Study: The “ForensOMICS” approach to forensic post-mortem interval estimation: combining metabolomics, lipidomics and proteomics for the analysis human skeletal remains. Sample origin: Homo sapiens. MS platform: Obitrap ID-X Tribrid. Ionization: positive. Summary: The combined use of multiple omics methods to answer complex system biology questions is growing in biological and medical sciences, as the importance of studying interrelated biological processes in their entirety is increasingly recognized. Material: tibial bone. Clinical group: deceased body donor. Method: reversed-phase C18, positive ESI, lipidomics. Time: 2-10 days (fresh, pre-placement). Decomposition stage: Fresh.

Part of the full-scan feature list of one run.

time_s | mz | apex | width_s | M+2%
632 | 931.637 | 9.1e5 | 5 | -
632 | 599.504 | 9.0e5 | 8 | -
632 | 577.368 | 8.9e5 | 13 | -
632 | 875.754 | 7.9e5 | 12 | -
632 | 552.484 | 6.5e5 | 9 | -
632 | 822.575 | 1.7e6 | 3 | -
632 | 861.671 | 1.5e6 | 5 | -
632 | 1141.823 | 1.4e6 | 10 | -
632 | 877.666 | 1.2e6 | 18 | -
632 | 921.692 | 1.1e6 | 8 | -
632 | 1126.831 | 1.1e6 | 8 | -
632 | 846.726 | 1.1e6 | 13 | -
632 | 1082.805 | 9.5e5 | 8 | -
632 | 841.525 | 9.0e5 | 19 | -
632 | 864.040 | 7.5e5 | 20 | -
632 | 885.550 | 7.5e5 | 11 | -
632 | 1023.899 | 6.6e5 | 6 | -
633 | 797.499 | 1.3e6 | 13 | -
633 | 370.356 | 8.7e5 | 5 | -
633 | 901.771 | 6.5e5 | 11 | -
634 | 1055.298 | 3.0e6 | 5 | 59
634 | 1169.854 | 2.9e6 | 11 | -
634 | 369.353 | 1.9e6 | 7 | -
634 | 1053.771 | 1.6e6 | 4 | -
634 | 764.674 | 1.6e6 | 8 | -
634 | 866.739 | 1.5e6 | 5 | -
634 | 810.719 | 1.3e6 | 5 | -
634 | 967.665 | 1.3e6 | 5 | -
634 | 888.614 | 1.0e6 | 8 | -
634 | 823.076 | 6.8e5 | 9 | -
634 | 903.131 | 6.7e5 | 19 | -
634 | 687.570 | 6.5e5 | 5 | -
634 | 1054.297 | 2.7e6 | 4 | -
635 | 537.677 | 7.1e5 | 3 | -
636 | 925.747 | 8.6e5 | 10 | -
637 | 651.791 | 6.7e5 | 5 | -
637 | 845.723 | 2.1e6 | 12 | -
637 | 949.826 | 1.4e6 | 13 | -
637 | 968.821 | 6.8e5 | 2 | -
637 | 523.337 | 6.8e5 | 11 | -
638 | 893.721 | 3.9e6 | 17 | -
638 | 867.705 | 1.6e6 | 13 | -
638 | 790.690 | 1.3e6 | 6 | -
638 | 986.837 | 1.1e6 | 18 | -
638 | 612.762 | 1.0e6 | 3 | -
639 | 708.630 | 1.3e6 | 5 | -
640 | 788.677 | 2.4e6 | 12 | -
640 | 948.822 | 2.4e6 | 13 | -
640 | 663.572 | 2.4e6 | 5 | -
640 | 636.781 | 1.2e6 | 7 | -
640 | 568.736 | 1.1e6 | 7 | -
640 | 868.709 | 8.7e5 | 11 | -
640 | 664.661 | 8.0e5 | 4 | -
640 | 926.750 | 7.6e5 | 12 | -
640 | 987.841 | 7.9e5 | 16 | -
640 | 652.661 | 6.4e5 | 5 | -
640 | 647.461 | 6.2e5 | 27 | -
641 | 946.804 | 2.3e6 | 7 | -
641 | 789.680 | 1.5e6 | 9 | -
641 | 974.838 | 1.2e6 | 10 | -
642 | 878.781 | 2.4e6 | 13 | -
642 | 815.696 | 7.8e5 | 10 | -
642 | 852.766 | 6.6e5 | 20 | -
642 | 904.797 | 2.7e6 | 15 | -
642 | 534.388 | 8.9e5 | 4 | -
643 | 929.721 | 7.5e5 | 9 | -
643 | 1186.851 | 6.5e5 | 5 | -
643 | 985.825 | 6.5e5 | 21 | -
643 | 887.732 | 1.6e6 | 11 | -
643 | 581.704 | 7.9e5 | 13 | -
644 | 665.420 | 1.7e6 | 8 | -
644 | 814.693 | 1.6e6 | 10 | -
644 | 797.499 | 1.4e6 | 5 | -
644 | 567.363 | 1.1e6 | 5 | -
644 | 493.986 | 8.2e5 | 6 | -
644 | 641.778 | 7.4e5 | 4 | -
644 | 672.491 | 6.3e5 | 14 | -
646 | 680.807 | 8.4e5 | 12 | -
647 | 919.736 | 3.0e6 | 14 | -
647 | 972.823 | 1.0e6 | 9 | -
647 | 868.789 | 1.0e6 | 8 | -
647 | 877.770 | 8.5e5 | 18 | -
647 | 894.724 | 2.3e6 | 16 | -
647 | 724.646 | 1.6e6 | 6 | -
647 | 750.662 | 1.5e6 | 6 | -
647 | 646.972 | 1.1e6 | 6 | -
647 | 705.514 | 8.3e5 | 10 | -
647 | 536.404 | 7.9e5 | 4 | -
647 | 908.898 | 7.0e5 | 4 | -
647 | 851.754 | 6.5e5 | 6 | -
647 | 599.883 | 6.3e5 | 9 | -
648 | 920.740 | 1.5e6 | 8 | -
648 | 965.851 | 1.4e6 | 18 | -
649 | 941.771 | 1.8e6 | 15 | -
649 | 854.744 | 8.5e5 | 7 | -
650 | 850.751 | 8.0e5 | 6 | -
650 | 596.379 | 8.2e5 | 21 | -
652 | 840.709 | 7.9e5 | 10 | -
652 | 1128.317 | 2.8e6 | 5 | 99
652 | 989.858 | 1.6e6 | 9 | -
